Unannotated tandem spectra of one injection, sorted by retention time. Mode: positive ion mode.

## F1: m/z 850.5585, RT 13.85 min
m/z (Th)	Relative intensity
146.9844	20
243.9226	9
504.3444	9
577.5141	14
599.4685	11
637.5063	8
721.6124	10
723.4930	34
782.5723	100
783.5782	25
784.5923	8
791.6124	9
808.0080	11
850.5569	73

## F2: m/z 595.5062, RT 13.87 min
m/z (Th)	Relative intensity
83.0837	2
142.9359	3
247.1677	2
249.0660	3
311.2934	3
492.5587	5
510.5723	3
528.5188	2
567.9225	4
574.5389	3
577.5532	2
591.5284	2
593.4756	9
595.5046	100

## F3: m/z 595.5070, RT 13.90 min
m/z (Th)	Relative intensity
81.0676	2
115.0741	2
147.0022	5
192.1520	2
281.0508	3
281.2539	2
305.3169	2
409.7506	4
507.1970	2
575.5442	5
583.4562	2
593.4897	17
593.6876	3
595.5050	100

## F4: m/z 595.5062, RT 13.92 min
m/z (Th)	Relative intensity
87.0377	2
97.1032	2
98.9844	2
138.1324	2
149.0210	3
222.2404	3
236.9263	2
291.2804	3
339.3533	2
410.2157	2
575.5329	4
576.5464	2
593.4855	14
595.5059	100

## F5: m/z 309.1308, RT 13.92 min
m/z (Th)	Relative intensity
79.0477	5
80.9536	9
93.0704	10
125.0878	10
131.0895	8
180.9946	5
265.2177	7
307.1620	5
307.2708	16
309.1323	100

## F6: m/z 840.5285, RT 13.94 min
m/z (Th)	Relative intensity
146.9803	34
184.0372	18
184.0722	58
505.2297	36
577.5179	19
599.5054	21
723.4951	49
782.5667	60
783.5856	26
784.5781	19
836.5859	16
837.6321	25
837.6776	22
840.5235	100

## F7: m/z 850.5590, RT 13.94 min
m/z (Th)	Relative intensity
146.9808	17
184.0701	13
577.5199	23
599.4978	16
723.4899	27
782.5703	48
783.5779	39
784.5845	15
791.6198	21
792.5938	21
847.0905	12
847.5998	17
848.1084	17
850.5583	100

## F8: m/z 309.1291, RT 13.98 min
m/z (Th)	Relative intensity
80.9546	8
95.0832	12
140.9079	8
158.0115	6
161.1306	10
163.9599	8
175.0324	8
189.1676	6
261.2204	10
291.2419	8
292.2524	9
293.2874	9
307.1911	6
309.1283	100

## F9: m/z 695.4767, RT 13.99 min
m/z (Th)	Relative intensity
80.9478	30
82.9444	8
295.1818	10
635.5161	22
636.5062	10
637.5169	100
638.5150	26
639.5297	14
661.5116	9
691.7796	21
693.4299	8
693.4843	12
693.6411	9
695.4756	44

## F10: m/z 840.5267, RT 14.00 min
m/z (Th)	Relative intensity
146.9837	22
184.0732	41
226.0316	20
337.2697	12
361.2794	17
481.2224	15
600.4924	12
638.5149	11
723.4973	32
782.5695	53
783.5795	23
837.6440	25
837.7068	15
840.5274	100

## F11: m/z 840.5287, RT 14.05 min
m/z (Th)	Relative intensity
146.9805	18
184.0721	53
226.9506	20
311.2646	18
337.2798	17
505.2346	28
638.5283	17
723.4976	27
724.4939	26
782.5801	81
783.5799	28
837.6445	31
837.6896	25
840.5240	100

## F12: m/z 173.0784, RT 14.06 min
m/z (Th)	Relative intensity
95.0825	4
112.0756	5
128.1042	4
139.9906	2
157.1479	3
173.0766	100

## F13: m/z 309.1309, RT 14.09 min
m/z (Th)	Relative intensity
80.9500	9
82.9464	7
90.9751	8
95.0878	8
96.0892	15
120.0582	6
136.1201	7
155.0509	8
175.0334	7
261.2187	8
266.1669	8
307.1072	12
307.2695	12
309.1273	100

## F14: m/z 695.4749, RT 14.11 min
m/z (Th)	Relative intensity
80.9489	19
132.9888	11
635.5131	32
636.5101	14
637.4619	10
637.5115	100
638.5244	36
661.5204	13
691.7916	10
692.4276	35
692.5807	15
692.8007	16
693.5936	24
695.4753	70

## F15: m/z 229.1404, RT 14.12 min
m/z (Th)	Relative intensity
119.9767	7
129.9666	8
147.0786	7
148.0863	5
161.0241	5
163.0851	9
163.9656	3
174.1160	5
186.0191	7
188.9826	11
189.0973	7
211.1291	6
229.1417	100

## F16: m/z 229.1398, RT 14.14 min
m/z (Th)	Relative intensity
80.9503	7
90.0567	10
90.9782	7
116.9538	15
119.9755	28
130.0848	7
148.0940	7
189.1117	17
190.0755	8
206.9911	4
229.1396	100

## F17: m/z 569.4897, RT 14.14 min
m/z (Th)	Relative intensity
139.1166	3
177.1097	3
219.0525	2
269.0026	2
282.2805	2
302.1754	3
503.4959	2
535.9168	2
549.4936	3
562.8085	3
567.2245	2
567.4843	3
567.8602	3
569.4915	100

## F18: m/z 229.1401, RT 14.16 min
m/z (Th)	Relative intensity
80.9503	8
115.9634	10
148.0830	3
148.9333	6
149.0674	4
153.1367	6
172.9886	4
184.1213	5
186.9804	9
211.1305	5
211.1744	5
213.1267	6
229.1392	100

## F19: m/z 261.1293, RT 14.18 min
m/z (Th)	Relative intensity
90.9767	5
117.9872	5
135.0042	24
145.0988	5
160.1086	7
189.0746	8
190.0818	7
199.1512	5
261.1310	100

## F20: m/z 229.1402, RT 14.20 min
m/z (Th)	Relative intensity
91.9806	7
93.9370	5
97.0761	7
119.9772	6
129.9786	5
135.9506	6
159.9630	8
161.0009	5
163.9669	7
186.9779	5
189.1160	13
198.0818	5
229.1388	100

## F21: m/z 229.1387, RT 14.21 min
m/z (Th)	Relative intensity
82.9463	8
88.0768	6
91.9779	7
120.9820	5
135.9704	4
145.9505	5
153.0414	7
171.0970	6
186.9656	6
211.1272	5
229.1416	100

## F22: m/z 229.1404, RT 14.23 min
m/z (Th)	Relative intensity
82.9466	6
107.0589	5
121.9698	6
159.9665	4
161.0042	3
162.9980	4
175.0817	5
181.9870	5
189.1142	5
229.1399	100

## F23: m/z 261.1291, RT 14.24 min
m/z (Th)	Relative intensity
135.0049	10
137.0829	10
147.0786	9
149.0575	4
161.1039	12
177.0019	7
188.9635	9
193.0408	6
203.0247	6
204.0997	5
215.1141	5
261.1317	100

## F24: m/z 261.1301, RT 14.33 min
m/z (Th)	Relative intensity
118.9716	9
119.0852	6
132.9822	7
135.0008	24
205.1264	5
205.1395	8
214.1310	8
215.1190	15
216.9845	9
218.1407	6
220.8633	15
237.0082	7
259.1556	13
261.1309	100

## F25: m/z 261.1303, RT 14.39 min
m/z (Th)	Relative intensity
90.9767	10
147.0795	14
195.0089	5
217.1351	6
219.1406	8
261.1303	100

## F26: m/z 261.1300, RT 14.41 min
m/z (Th)	Relative intensity
80.9474	7
147.0794	5
151.1086	6
162.9570	10
163.0393	3
165.0933	4
184.8857	7
219.0963	3
233.9003	3
259.1052	7
261.1300	100

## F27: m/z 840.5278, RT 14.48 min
m/z (Th)	Relative intensity
146.9815	37
184.0740	40
226.9474	19
577.5222	19
599.5060	23
600.5013	14
723.4966	52
782.5692	42
783.5721	33
784.5798	17
837.6161	28
837.6598	17
838.6739	14
840.5270	100

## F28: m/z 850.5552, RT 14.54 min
m/z (Th)	Relative intensity
135.1186	4
146.9819	24
577.5200	10
599.5009	26
600.5089	5
601.5052	5
662.4343	5
663.4725	5
723.4963	37
724.4968	12
782.5693	100
783.5695	45
784.5785	12
850.5536	81

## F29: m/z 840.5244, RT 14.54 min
m/z (Th)	Relative intensity
146.9792	15
184.0734	66
185.0784	12
226.0369	15
599.5067	29
723.4906	60
724.5014	18
782.5731	88
783.5754	39
836.5850	13
837.6292	23
837.6874	13
838.6867	22
840.5258	100

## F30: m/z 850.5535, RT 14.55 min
m/z (Th)	Relative intensity
146.9814	41
265.2609	7
578.5008	6
599.4989	16
600.4937	5
723.4888	20
724.4749	8
724.5057	8
725.5002	7
782.5726	100
783.5690	43
784.5693	17
847.4601	7
850.5539	88

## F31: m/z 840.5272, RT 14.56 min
m/z (Th)	Relative intensity
146.9808	42
184.0229	13
184.0701	46
226.9478	10
599.4951	37
723.5029	22
724.5193	13
725.5192	12
782.5703	71
783.5663	47
836.6143	15
837.6421	15
838.6651	12
840.5270	100

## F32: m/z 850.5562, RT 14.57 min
m/z (Th)	Relative intensity
146.9821	20
577.5185	16
578.5244	4
599.4977	19
600.5063	5
677.2369	4
723.4913	43
724.5002	8
725.5018	4
782.5695	100
783.5078	4
783.5732	35
784.5750	10
850.5596	89

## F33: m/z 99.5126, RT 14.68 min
m/z (Th)	Relative intensity
77.9990	5
79.0018	18
83.9971	6
87.0039	14
88.0051	76
89.0034	14
92.9438	3
97.0100	100
98.0068	25

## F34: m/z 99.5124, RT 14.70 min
m/z (Th)	Relative intensity
79.0000	19
79.9985	3
87.0052	12
88.0046	77
89.0032	6
93.0023	5
96.0090	12
97.0102	100
98.0063	18

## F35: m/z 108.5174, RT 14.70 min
m/z (Th)	Relative intensity
76.9312	8
77.0067	17
78.0160	8
81.9988	10
86.0064	33
87.0050	100
88.0024	6
89.0079	9
90.8974	7
95.0124	30
96.0091	22
97.0123	13
98.0126	57
105.0164	21

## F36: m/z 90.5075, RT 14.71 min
m/z (Th)	Relative intensity
77.9994	17
79.0003	16
79.0182	7
79.9977	5
82.9985	3
83.9975	3
87.0048	73
88.0051	100
89.0015	16

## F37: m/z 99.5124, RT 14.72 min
m/z (Th)	Relative intensity
74.9390	4
77.9999	9
78.9996	19
79.9973	6
83.9970	5
87.0045	48
88.0050	87
89.0029	11
90.9493	4
92.9479	4
93.0011	4
96.0087	28
97.0093	100
98.0057	19

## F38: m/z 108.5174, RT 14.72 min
m/z (Th)	Relative intensity
77.0013	18
78.0017	16
78.9983	10
81.9390	9
82.0005	16
85.9828	10
86.0062	34
86.9436	6
87.0048	100
89.0038	10
95.0125	8
96.0090	92
97.0106	20
98.0165	95

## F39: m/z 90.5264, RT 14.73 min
m/z (Th)	Relative intensity
77.9993	11
79.0005	12
79.0193	14
87.0049	100
88.0049	64
88.0236	20
89.0019	5

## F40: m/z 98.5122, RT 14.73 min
m/z (Th)	Relative intensity
77.9991	16
79.0000	4
86.0069	10
87.0048	100
88.0051	25
96.0089	42
97.0095	42

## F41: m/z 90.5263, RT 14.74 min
m/z (Th)	Relative intensity
77.9995	8
78.9992	14
79.0184	13
83.9980	4
87.0049	100
88.0048	43
88.0239	15
89.0006	5

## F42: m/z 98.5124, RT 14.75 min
m/z (Th)	Relative intensity
77.9995	16
78.9982	4
86.0074	4
87.0050	100
88.0056	16
88.0231	4
96.0100	40
97.0095	14

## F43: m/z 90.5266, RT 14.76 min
m/z (Th)	Relative intensity
78.0002	14
78.9990	4
79.0186	7
87.0046	100
88.0048	39
88.0236	19
89.0033	6

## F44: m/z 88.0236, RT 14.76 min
m/z (Th)	Relative intensity
74.9360	10
78.0003	10
79.9910	16
83.9961	15
86.0069	100
88.0227	28

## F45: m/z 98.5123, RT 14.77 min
m/z (Th)	Relative intensity
77.9996	16
86.0073	9
87.0044	100
87.0646	3
88.0047	12
96.0098	62
97.0097	23

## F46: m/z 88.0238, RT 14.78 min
m/z (Th)	Relative intensity
74.9390	5
77.0011	25
77.0211	10
77.9946	15
78.9987	19
81.9990	12
82.9967	8
86.0078	100

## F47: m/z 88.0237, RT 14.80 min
m/z (Th)	Relative intensity
78.0005	34
86.0061	100

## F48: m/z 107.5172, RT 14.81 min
m/z (Th)	Relative intensity
77.0010	61
79.0232	73
84.9506	26
86.0070	88
88.9512	30
89.9569	42
93.0218	100
95.0129	47
96.0079	48
96.9344	32
97.9544	29
97.9850	39

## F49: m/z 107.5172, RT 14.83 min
m/z (Th)	Relative intensity
77.0006	42
86.0058	86
88.9520	73
93.0227	58
95.0083	20
97.9534	100
99.0148	49
105.0268	47

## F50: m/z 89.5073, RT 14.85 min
m/z (Th)	Relative intensity
77.9997	15
82.9978	3
86.0074	5
87.0046	100

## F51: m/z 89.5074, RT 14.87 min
m/z (Th)	Relative intensity
77.9999	18
86.0066	5
87.0046	100

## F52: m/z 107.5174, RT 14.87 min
m/z (Th)	Relative intensity
77.0013	12
78.9975	13
84.9607	13
86.0068	100
87.0070	55
88.9511	23
96.0134	28
96.8967	6
97.9523	12

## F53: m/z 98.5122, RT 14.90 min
m/z (Th)	Relative intensity
77.9995	19
82.9974	5
86.0070	6
87.0045	100
96.0095	62

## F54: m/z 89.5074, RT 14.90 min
m/z (Th)	Relative intensity
78.0000	14
86.0070	4
87.0046	100

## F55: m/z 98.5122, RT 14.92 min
m/z (Th)	Relative intensity
77.9996	23
82.9974	4
86.0065	6
87.0047	100
90.9490	3
96.0094	53
97.0094	6

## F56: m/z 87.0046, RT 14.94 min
m/z (Th)	Relative intensity
78.0007	13
82.9935	6
87.0031	100

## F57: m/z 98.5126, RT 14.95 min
m/z (Th)	Relative intensity
78.0001	25
82.9972	5
86.0071	5
87.0048	100
88.0051	4
90.9481	4
96.0098	33
97.0094	4

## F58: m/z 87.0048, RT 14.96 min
m/z (Th)	Relative intensity
77.9997	37
81.9392	5
82.9977	8
84.9600	10
85.0089	1
87.0045	100

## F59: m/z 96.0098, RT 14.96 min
m/z (Th)	Relative intensity
77.0418	4
78.0005	17
86.0070	28
87.0052	100
88.0057	4
94.0123	3
94.0642	5
96.0100	36

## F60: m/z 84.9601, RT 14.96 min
m/z (Th)	Relative intensity
77.9792	15
77.9996	34
81.0172	12
81.9400	10
83.0601	8
84.9598	100

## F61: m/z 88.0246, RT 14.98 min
m/z (Th)	Relative intensity
77.0033	9
78.0001	100
81.9390	20
82.9984	12
85.9438	5
86.0085	10
88.0247	6

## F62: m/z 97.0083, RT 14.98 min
m/z (Th)	Relative intensity
78.0001	22
86.0076	5
87.0048	100
90.9479	8
95.0119	4

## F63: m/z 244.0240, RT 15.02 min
m/z (Th)	Relative intensity
118.9428	26
132.9551	16
136.9523	37
141.9577	23
156.9743	15
159.9434	42
159.9677	24
161.9743	13
177.9538	100
178.9716	24
195.9641	27
200.9704	21
201.9958	14
221.9762	16

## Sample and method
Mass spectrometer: maXis
Study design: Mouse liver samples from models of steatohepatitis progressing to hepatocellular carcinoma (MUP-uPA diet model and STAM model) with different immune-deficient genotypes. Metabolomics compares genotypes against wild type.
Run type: blank
Title: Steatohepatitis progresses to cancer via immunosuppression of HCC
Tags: HCC, NAFLD, NASH
Accession: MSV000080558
